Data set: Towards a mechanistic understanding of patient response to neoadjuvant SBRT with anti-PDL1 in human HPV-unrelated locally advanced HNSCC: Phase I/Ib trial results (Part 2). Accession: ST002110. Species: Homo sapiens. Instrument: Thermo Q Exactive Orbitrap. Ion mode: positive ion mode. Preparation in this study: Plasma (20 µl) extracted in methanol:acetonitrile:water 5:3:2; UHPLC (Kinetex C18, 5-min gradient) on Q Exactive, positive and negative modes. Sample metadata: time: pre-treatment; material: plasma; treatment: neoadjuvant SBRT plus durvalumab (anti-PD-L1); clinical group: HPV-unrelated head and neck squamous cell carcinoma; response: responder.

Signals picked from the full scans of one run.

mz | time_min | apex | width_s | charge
131.534 | 0.27 | 5.1e5 | 8 | -
190.979 | 0.56 | 2.1e6 | 2 | 1
149.953 | 0.56 | 1.2e6 | 2 | -
151.950 | 0.56 | 6.3e5 | 2 | -
194.975 | 0.57 | 6.9e5 | 2 | -
124.040 | 0.57 | 6.8e5 | 1 | -
156.984 | 0.57 | 5.6e5 | 3 | -
164.067 | 0.58 | 2.1e6 | 3 | -
192.061 | 0.58 | 1.0e6 | 3 | 1
129.020 | 0.58 | 8.3e5 | 3 | -
152.039 | 0.58 | 8.3e5 | 3 | -
114.558 | 0.58 | 6.1e5 | 1 | -
112.006 | 0.58 | 5.4e5 | 3 | -
100.024 | 0.58 | 3.1e6 | 3 | 1
124.041 | 0.58 | 2.0e6 | 3 | 1
82.014 | 0.58 | 1.9e6 | 3 | -
265.015 | 0.58 | 1.1e6 | 3 | 1
71.029 | 0.58 | 6.5e5 | 3 | -
241.999 | 0.59 | 6.7e5 | 3 | 1
141.006 | 0.59 | 6.1e5 | 3 | -
270.964 | 0.59 | 4.8e5 | 3 | -
94.045 | 0.59 | 3.3e7 | 3 | -
151.035 | 0.59 | 2.6e7 | 3 | 1
82.537 | 0.59 | 2.4e7 | 3 | 1
123.040 | 0.59 | 1.8e7 | 3 | 1
128.019 | 0.59 | 7.3e6 | 3 | -
239.966 | 0.59 | 5.3e6 | 3 | 1
95.044 | 0.59 | 4.7e6 | 3 | -
110.009 | 0.59 | 4.5e6 | 3 | 1
83.536 | 0.59 | 3.7e6 | 3 | -
280.993 | 0.59 | 3.5e6 | 3 | 1
94.545 | 0.59 | 3.3e6 | 3 | -
83.039 | 0.59 | 1.4e6 | 3 | -
369.924 | 0.59 | 1.3e6 | 3 | -
216.950 | 0.59 | 1.0e6 | 3 | 1
130.017 | 0.59 | 9.7e5 | 3 | -
344.875 | 0.59 | 5.7e5 | 3 | -
245.915 | 0.59 | 5.4e5 | 3 | -
458.855 | 0.59 | 5.2e5 | 3 | -
125.986 | 0.60 | 6.4e7 | 3 | 1
